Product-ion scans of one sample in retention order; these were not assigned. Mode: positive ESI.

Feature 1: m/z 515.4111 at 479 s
405.264 : 17
387.252 : 31
350.770 : 50
350.267 : 100
332.229 : 13
331.224 : 56
313.282 : 10
313.214 : 18
231.150 : 54
223.055 : 37
167.027 : 11
149.016 : 16
131.004 : 11
112.032 : 25

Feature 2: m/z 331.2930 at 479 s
313.283 : 11
239.241 : 7
150.069 : 9
149.064 : 100
131.089 : 8
123.120 : 6
109.104 : 12
107.089 : 6
105.036 : 24
97.106 : 9
95.088 : 28
85.103 : 8
81.072 : 6
71.088 : 8

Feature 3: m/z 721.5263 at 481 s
721.527 : 100
719.474 : 3
407.070 : 4
376.786 : 6
376.285 : 12
367.209 : 2
365.145 : 2
363.778 : 4
363.277 : 9
337.114 : 1
244.156 : 4
231.150 : 4
184.080 : 2
112.032 : 1

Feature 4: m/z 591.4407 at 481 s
589.445 : 52
589.387 : 5
429.387 : 4
413.383 : 4
412.376 : 34
411.374 : 100

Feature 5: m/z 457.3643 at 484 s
457.362 : 95
455.364 : 100
439.366 : 6
438.354 : 7
437.352 : 12
422.363 : 11
421.359 : 28
403.350 : 4
215.146 : 4
193.164 : 3
173.140 : 4
149.066 : 3
95.089 : 4

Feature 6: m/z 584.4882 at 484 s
584.479 : 12
568.460 : 12
567.462 : 29
371.238 : 17
286.288 : 9
285.288 : 15
221.147 : 15
178.119 : 10
177.117 : 45
134.093 : 9
133.089 : 100
127.153 : 10
89.062 : 72
85.105 : 9

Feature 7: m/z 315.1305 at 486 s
150.068 : 10
149.063 : 100
105.036 : 43

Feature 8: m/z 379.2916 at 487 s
379.292 : 100
358.241 : 9
357.240 : 15
343.217 : 6
341.233 : 3
340.232 : 23
339.229 : 50
322.223 : 5
321.217 : 5
167.027 : 11
149.016 : 17
131.006 : 9
112.031 : 6
97.105 : 3

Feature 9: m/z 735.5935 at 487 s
380.295 : 24
379.292 : 100
376.786 : 9
376.283 : 20

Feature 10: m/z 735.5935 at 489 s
380.295 : 23
379.292 : 100
377.286 : 4
376.786 : 14
376.283 : 29
244.158 : 4

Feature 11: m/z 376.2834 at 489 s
358.240 : 9
357.240 : 40
340.231 : 17
339.229 : 100
321.217 : 13
244.157 : 9
223.053 : 15
167.026 : 13
149.135 : 7
149.062 : 12
149.017 : 24
135.119 : 7
131.003 : 15
95.089 : 7

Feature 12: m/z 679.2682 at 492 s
677.497 : 3
366.149 : 22
365.146 : 100
338.116 : 11
337.113 : 48

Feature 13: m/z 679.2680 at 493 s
366.148 : 22
365.145 : 100
338.115 : 8
337.113 : 51

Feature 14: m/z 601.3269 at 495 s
601.327 : 100
546.266 : 4
545.261 : 18
528.257 : 5
527.251 : 19
501.270 : 5
499.258 : 12
471.188 : 11
443.190 : 4
316.109 : 6
315.105 : 40
259.040 : 15
179.073 : 15
177.033 : 4

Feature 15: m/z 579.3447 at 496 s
449.205 : 7
393.141 : 6
319.066 : 15
264.006 : 10
263.002 : 100
244.991 : 17
237.058 : 11
235.006 : 35
219.011 : 10
216.995 : 8
199.005 : 8
180.994 : 50
162.983 : 8
152.999 : 6

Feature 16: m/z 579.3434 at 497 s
449.204 : 6
319.066 : 13
281.014 : 5
264.004 : 9
263.002 : 100
244.991 : 19
237.058 : 9
235.006 : 36
219.010 : 7
216.996 : 8
199.005 : 10
180.994 : 49
162.983 : 8
152.999 : 8

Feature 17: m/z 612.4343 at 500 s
612.431 : 100
610.429 : 5
610.350 : 6
609.926 : 5
609.427 : 7
609.357 : 8
389.251 : 5
365.143 : 4
337.117 : 6
180.991 : 4
133.088 : 5

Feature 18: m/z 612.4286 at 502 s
612.428 : 100
610.419 : 2
610.357 : 3
609.427 : 3
609.358 : 2
365.148 : 2
337.114 : 2
315.102 : 2
175.138 : 3
117.093 : 4

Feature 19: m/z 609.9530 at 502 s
608.399 : 48
607.440 : 45
505.356 : 56
447.308 : 68
389.258 : 40
337.114 : 100
331.218 : 44
283.267 : 71
215.132 : 66
186.128 : 44
180.996 : 68
175.140 : 79
117.094 : 100

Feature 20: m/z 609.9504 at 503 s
608.425 : 46
563.393 : 50
447.315 : 35
371.245 : 36
337.111 : 59
215.131 : 78
175.138 : 64
157.106 : 46
117.093 : 100
89.064 : 33

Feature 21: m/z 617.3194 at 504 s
617.322 : 100
615.449 : 15
614.448 : 19
613.935 : 27
558.032 : 18
540.019 : 69
478.000 : 31
476.004 : 15
393.977 : 12
389.179 : 18
337.115 : 14
331.097 : 13
315.105 : 27
269.143 : 20

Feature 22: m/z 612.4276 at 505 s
612.428 : 100
610.915 : 2
610.430 : 2
609.909 : 2
609.424 : 5
609.325 : 4
505.345 : 3
447.303 : 3
389.257 : 6
337.111 : 3
331.216 : 2
315.102 : 2
175.136 : 3
117.096 : 3

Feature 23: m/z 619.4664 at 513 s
558.029 : 34
541.015 : 7
540.016 : 100
477.998 : 32
476.003 : 17
457.989 : 5
455.998 : 15
415.982 : 14
413.984 : 11
393.979 : 11
353.961 : 5
351.966 : 8
331.961 : 9
117.094 : 5

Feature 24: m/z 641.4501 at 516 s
641.450 : 100
639.473 : 1
638.432 : 2
621.430 : 2
563.391 : 3
447.311 : 3
389.260 : 4
371.245 : 2
337.107 : 3
331.208 : 2
305.162 : 1
233.183 : 2
175.136 : 2
117.094 : 2

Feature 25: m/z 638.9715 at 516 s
637.429 : 45
636.451 : 25
635.427 : 23
563.383 : 22
505.347 : 41
447.299 : 31
389.260 : 48
337.108 : 31
325.202 : 24
233.180 : 44
175.135 : 45
157.124 : 29
157.109 : 26
117.095 : 100

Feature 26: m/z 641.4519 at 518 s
641.450 : 100
638.424 : 2
563.390 : 2
505.347 : 2
447.302 : 3
389.257 : 3
371.245 : 2
337.106 : 2
331.218 : 2
325.204 : 2
313.204 : 2
186.127 : 2
175.136 : 3
117.094 : 3

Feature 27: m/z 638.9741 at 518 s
636.448 : 26
621.429 : 48
563.393 : 27
505.350 : 68
447.298 : 77
389.266 : 54
371.251 : 30
337.108 : 41
331.214 : 33
186.129 : 32
175.139 : 100
157.107 : 67
117.093 : 95
99.081 : 25

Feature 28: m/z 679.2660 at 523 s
367.150 : 3
366.147 : 21
365.143 : 100
338.116 : 11
337.111 : 52

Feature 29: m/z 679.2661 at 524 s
366.147 : 24
365.143 : 100
338.114 : 9
337.112 : 51

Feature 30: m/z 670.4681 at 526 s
670.471 : 100
668.636 : 3
667.516 : 5
667.451 : 2
447.306 : 6
337.118 : 4
311.293 : 3
283.271 : 4
175.135 : 3

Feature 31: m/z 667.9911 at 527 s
665.512 : 77
665.470 : 39
505.340 : 49
487.338 : 35
447.293 : 64
389.255 : 43
337.111 : 41
311.298 : 53
233.181 : 66
175.137 : 96
157.107 : 60
117.093 : 100
99.083 : 34

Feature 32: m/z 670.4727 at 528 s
670.472 : 100
621.430 : 2
563.391 : 2
505.344 : 3
448.306 : 1
447.300 : 3
389.259 : 3
337.111 : 2
291.223 : 1
233.182 : 2
186.129 : 2
175.136 : 4
157.106 : 2
117.093 : 6

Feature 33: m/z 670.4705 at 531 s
670.469 : 100
621.426 : 2
564.389 : 1
563.385 : 3
506.350 : 1
505.344 : 2
448.304 : 1
447.300 : 4
389.262 : 3
233.179 : 2
186.128 : 1
175.136 : 3
157.105 : 1
117.093 : 3

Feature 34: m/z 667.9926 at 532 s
665.491 : 43
664.475 : 37
621.429 : 52
563.387 : 60
505.344 : 47
447.302 : 83
389.259 : 91
337.111 : 55
331.215 : 35
313.206 : 58
186.127 : 34
175.135 : 82
157.105 : 66
117.094 : 100

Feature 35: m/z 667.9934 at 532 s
665.501 : 59
664.482 : 39
621.435 : 47
563.388 : 45
505.339 : 54
447.298 : 100
389.256 : 61
337.112 : 67
264.273 : 42
233.178 : 46
175.138 : 92
157.108 : 80
117.093 : 91
115.078 : 42

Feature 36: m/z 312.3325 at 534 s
312.332 : 87
310.316 : 8
149.062 : 100
105.036 : 37
88.078 : 8

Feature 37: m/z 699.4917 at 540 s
699.490 : 100
697.487 : 2
679.465 : 2
621.431 : 2
505.352 : 2
447.299 : 4
389.256 : 2
337.113 : 2
313.205 : 2
233.179 : 2
186.127 : 2
184.077 : 30
175.136 : 5
157.106 : 2

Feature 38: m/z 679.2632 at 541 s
366.147 : 23
365.143 : 100
338.113 : 8
337.111 : 46
117.093 : 3

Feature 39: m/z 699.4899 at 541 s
699.491 : 100
696.482 : 1
679.475 : 2
621.433 : 2
563.383 : 4
505.342 : 4
447.298 : 3
389.257 : 4
313.207 : 2
186.127 : 1
184.077 : 10
175.135 : 3
157.105 : 2
117.094 : 3

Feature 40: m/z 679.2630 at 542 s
367.146 : 4
366.145 : 27
365.142 : 100
338.112 : 10
337.110 : 50
175.136 : 5
117.092 : 5
108.088 : 3

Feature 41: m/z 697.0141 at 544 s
621.431 : 68
563.386 : 83
505.345 : 89
448.306 : 40
447.302 : 100
389.257 : 91
371.245 : 34
331.216 : 44
233.177 : 70
175.136 : 78
157.124 : 48
157.104 : 51
117.093 : 72
99.083 : 41

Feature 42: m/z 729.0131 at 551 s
729.011 : 100
725.851 : 3
621.433 : 4
563.385 : 3
505.344 : 6
447.300 : 5
389.255 : 5
331.217 : 3
313.204 : 3
233.178 : 4
186.127 : 3
184.076 : 26
175.134 : 3
117.093 : 5

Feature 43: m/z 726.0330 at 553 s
724.473 : 47
679.473 : 70
621.431 : 75
563.387 : 82
505.341 : 68
447.298 : 69
389.257 : 98
331.215 : 36
233.176 : 74
186.128 : 71
175.136 : 100
157.126 : 40
157.105 : 39
117.092 : 61

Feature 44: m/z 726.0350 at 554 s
679.468 : 31
621.431 : 37
563.381 : 46
505.341 : 64
447.299 : 88
389.257 : 68
371.244 : 25
331.214 : 33
233.180 : 44
186.127 : 34
175.135 : 81
157.125 : 26
157.106 : 35
117.092 : 100

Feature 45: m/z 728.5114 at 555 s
728.511 : 100
679.471 : 2
621.425 : 3
563.384 : 2
505.344 : 4
447.302 : 5
389.255 : 4
337.110 : 3
331.214 : 2
186.126 : 2
184.076 : 2
175.136 : 2
157.105 : 2
117.093 : 3

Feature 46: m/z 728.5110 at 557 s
728.511 : 100
679.470 : 2
621.430 : 3
563.387 : 4
505.343 : 3
447.301 : 4
389.258 : 4
337.110 : 7
233.178 : 2
186.128 : 3
184.076 : 2
175.135 : 2
157.107 : 2
117.093 : 4

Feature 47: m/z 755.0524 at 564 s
737.519 : 30
679.468 : 19
621.427 : 23
617.526 : 26
563.388 : 38
505.343 : 31
447.300 : 39
389.256 : 36
233.178 : 24
186.127 : 26
184.076 : 100
175.134 : 28
157.107 : 19
117.092 : 40

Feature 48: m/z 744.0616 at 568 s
737.510 : 30
679.469 : 48
621.429 : 48
563.384 : 55
505.342 : 73
447.299 : 79
389.257 : 58
233.178 : 59
184.076 : 71
175.135 : 73
157.124 : 30
117.093 : 100
115.077 : 44
99.082 : 26

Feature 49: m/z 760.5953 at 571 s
760.601 : 5
759.035 : 16
758.536 : 42
758.034 : 85
757.531 : 100
757.024 : 12
185.079 : 3
184.076 : 56

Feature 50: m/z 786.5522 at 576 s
786.552 : 100
737.508 : 3
679.468 : 3
621.424 : 5
563.383 : 5
505.345 : 6
447.297 : 5
389.257 : 3
186.128 : 3
184.076 : 21
175.136 : 4
157.123 : 2
157.106 : 3
117.092 : 5

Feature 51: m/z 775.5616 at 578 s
737.506 : 28
679.468 : 34
621.425 : 48
563.383 : 53
505.341 : 61
447.297 : 76
389.256 : 61
233.177 : 27
186.127 : 27
184.076 : 27
175.135 : 67
157.124 : 24
117.092 : 100
115.077 : 38

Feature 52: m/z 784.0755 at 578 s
737.511 : 34
679.470 : 42
621.427 : 49
563.381 : 57
505.339 : 57
447.297 : 63
389.256 : 50
233.178 : 28
215.150 : 22
186.126 : 34
184.076 : 100
175.135 : 57
157.107 : 30
117.092 : 64

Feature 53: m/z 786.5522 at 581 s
786.551 : 100
737.512 : 3
679.468 : 4
621.429 : 3
563.383 : 4
505.341 : 5
447.297 : 6
389.256 : 4
233.177 : 2
186.126 : 3
184.075 : 9
175.135 : 3
157.124 : 2
117.092 : 4

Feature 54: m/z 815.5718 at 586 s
815.572 : 100
737.514 : 3
679.470 : 5
621.427 : 5
563.381 : 6
505.338 : 7
447.299 : 5
389.256 : 5
233.176 : 3
215.147 : 4
186.125 : 6
184.076 : 12
175.135 : 4
117.092 : 8

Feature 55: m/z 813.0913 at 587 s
737.514 : 32
679.473 : 25
643.536 : 23
621.427 : 46
563.379 : 33
505.337 : 57
447.295 : 47
389.255 : 32
233.176 : 44
186.127 : 45
184.076 : 100
175.135 : 69
157.122 : 26
117.092 : 68

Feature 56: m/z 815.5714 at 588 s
815.572 : 100
795.551 : 3
737.513 : 4
679.466 : 4
621.427 : 5
563.383 : 6
505.342 : 7
447.296 : 8
389.257 : 6
233.178 : 3
186.126 : 4
184.075 : 6
175.135 : 5
117.092 : 3

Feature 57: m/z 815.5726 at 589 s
815.572 : 100
795.553 : 3
737.512 : 4
679.468 : 5
621.424 : 5
563.382 : 6
505.339 : 6
447.297 : 7
389.257 : 5
233.178 : 3
186.127 : 3
184.074 : 3
175.135 : 5
117.092 : 8

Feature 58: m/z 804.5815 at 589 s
795.552 : 32
737.510 : 44
679.471 : 52
621.426 : 72
563.383 : 64
505.343 : 64
447.298 : 89
389.257 : 62
233.177 : 40
186.126 : 40
175.135 : 89
157.123 : 44
117.092 : 100
115.076 : 41

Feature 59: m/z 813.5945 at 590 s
795.555 : 52
737.510 : 52
679.467 : 74
621.427 : 92
563.383 : 97
505.341 : 100
447.298 : 97
389.256 : 94
233.178 : 54
186.127 : 60
184.075 : 36
175.136 : 94
157.106 : 42
117.093 : 98

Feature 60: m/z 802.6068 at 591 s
737.511 : 45
679.470 : 47
621.426 : 67
563.382 : 65
505.342 : 79
447.298 : 87
389.255 : 72
331.213 : 31
233.178 : 43
186.127 : 33
175.135 : 77
157.124 : 32
117.092 : 100
115.077 : 38

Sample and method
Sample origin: Homo sapiens
Acquired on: maXis
Preparation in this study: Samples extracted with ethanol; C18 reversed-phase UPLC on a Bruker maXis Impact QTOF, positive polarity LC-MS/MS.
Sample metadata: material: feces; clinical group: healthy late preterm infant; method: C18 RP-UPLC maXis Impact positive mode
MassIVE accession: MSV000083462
